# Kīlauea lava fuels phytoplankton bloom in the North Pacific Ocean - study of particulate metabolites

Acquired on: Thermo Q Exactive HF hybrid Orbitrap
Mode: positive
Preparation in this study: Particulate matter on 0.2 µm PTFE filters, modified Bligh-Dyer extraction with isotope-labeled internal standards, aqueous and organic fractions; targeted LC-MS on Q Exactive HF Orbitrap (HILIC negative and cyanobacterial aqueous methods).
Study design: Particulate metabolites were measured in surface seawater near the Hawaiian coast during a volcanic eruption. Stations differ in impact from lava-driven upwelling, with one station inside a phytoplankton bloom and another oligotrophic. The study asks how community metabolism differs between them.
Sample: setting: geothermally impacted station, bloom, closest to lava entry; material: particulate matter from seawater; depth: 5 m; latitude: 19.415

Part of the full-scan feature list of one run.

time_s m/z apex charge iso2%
59 95.0496 2.1e6 - -
59 165.0547 1.8e6 1 -
59 180.0517 1.3e6 1 -
59 123.0440 1.1e6 1 -
60 218.1388 1.1e6 1 -
61 124.0414 1.2e6 - -
61 260.1130 3.2e6 1 -
61 121.0399 1.7e6 1 -
61 139.0503 9.8e5 - -
62 273.0892 9.7e5 1 -
62 268.1040 3.8e7 1 1
62 136.0618 4.6e6 1 -
63 172.9564 9.3e5 - -
63 217.1046 1.5e7 1 1
63 195.1228 3.9e6 1 -
64 137.0458 1.6e7 1 -
64 168.0516 1.8e6 1 -
64 124.0414 1.1e6 - -
64 157.0836 1.7e6 1 -
66 284.0990 1.4e6 1 -
66 152.0567 1.3e6 - -
66 164.0567 1.2e6 1 -
66 128.1311 1.3e6 - -
67 174.1365 2.5e6 1 -
68 166.0863 6.4e6 1 -
68 120.0810 5.1e6 1 -
70 136.0619 1.2e6 1 -
70 252.1092 3.1e6 1 -
73 157.0836 3.1e6 1 -
73 135.1017 1.4e6 1 -
74 120.0238 9.9e5 - -
74 95.0496 2.3e6 - -
77 194.1177 1.8e6 1 -
78 239.1489 4.4e6 1 1
78 261.1310 4.0e6 1 1
78 256.1755 1.5e6 1 -
78 284.2068 1.1e6 1 -
79 100.0761 1.7e6 1 -
97 114.0916 5.2e6 1 -
97 300.2017 3.8e6 1 1
97 283.1752 2.2e6 1 -
97 305.1572 1.6e6 1 -
98 194.0674 1.6e6 1 -
98 120.0238 1.1e6 - -
100 158.9614 1.6e6 1 -
102 120.0238 1.1e6 - -
104 120.0238 1.1e6 - -
107 120.0238 1.1e6 1 -
114 120.0238 1.0e6 1 -
115 120.0239 1.1e6 - -
116 208.1162 1.0e6 1 -
117 188.0707 1.5e6 1 -
117 205.0973 1.5e6 1 -
117 191.0895 9.6e5 1 -
120 120.0238 1.1e6 - -
123 149.0234 1.1e6 1 -
126 344.2281 3.9e6 1 1
131 120.0238 1.2e6 - -
134 120.0238 1.1e6 - -
140 113.9640 2.7e6 - -
140 120.0238 1.2e6 - -
141 182.9852 1.5e6 1 -
142 148.1058 5.6e7 1 1
142 165.1325 1.0e7 1 1
142 149.1093 6.2e6 1 -
142 166.1359 1.1e6 1 -
142 147.0997 4.3e6 - -
144 120.0238 1.1e6 - -
146 98.5125 1.3e6 - -
152 120.0238 1.1e6 - -
156 178.1339 1.3e6 1 -
167 388.2543 2.3e6 1 2
172 120.0238 1.2e6 - -
185 196.0907 1.5e6 1 -
185 150.0852 1.5e6 1 4
193 214.0896 4.1e7 1 5
194 95.0497 3.1e6 1 -
195 118.0654 2.9e6 - -
195 158.0271 2.0e6 - -
195 141.0005 1.3e6 - -
201 120.0238 1.0e6 - -
209 120.0238 9.4e5 - -
214 199.9881 1.0e6 - -
218 432.2807 2.4e6 1 3
225 199.9881 1.1e6 - -
233 199.9880 1.0e6 - -
236 170.1176 1.3e6 1 -
236 188.1282 9.5e5 1 -
237 199.9880 1.1e6 - -
241 199.9881 1.1e6 - -
243 199.9880 1.1e6 - -
249 476.3072 2.3e6 1 4
253 158.0030 9.7e5 - -
255 383.1532 4.0e6 1 4
255 199.9881 1.1e6 - -
257 118.0654 2.6e6 - -
258 121.9664 1.1e7 1 43
258 145.9792 2.1e6 - -
258 144.9821 3.0e8 1 46
258 103.9559 8.1e6 1 43
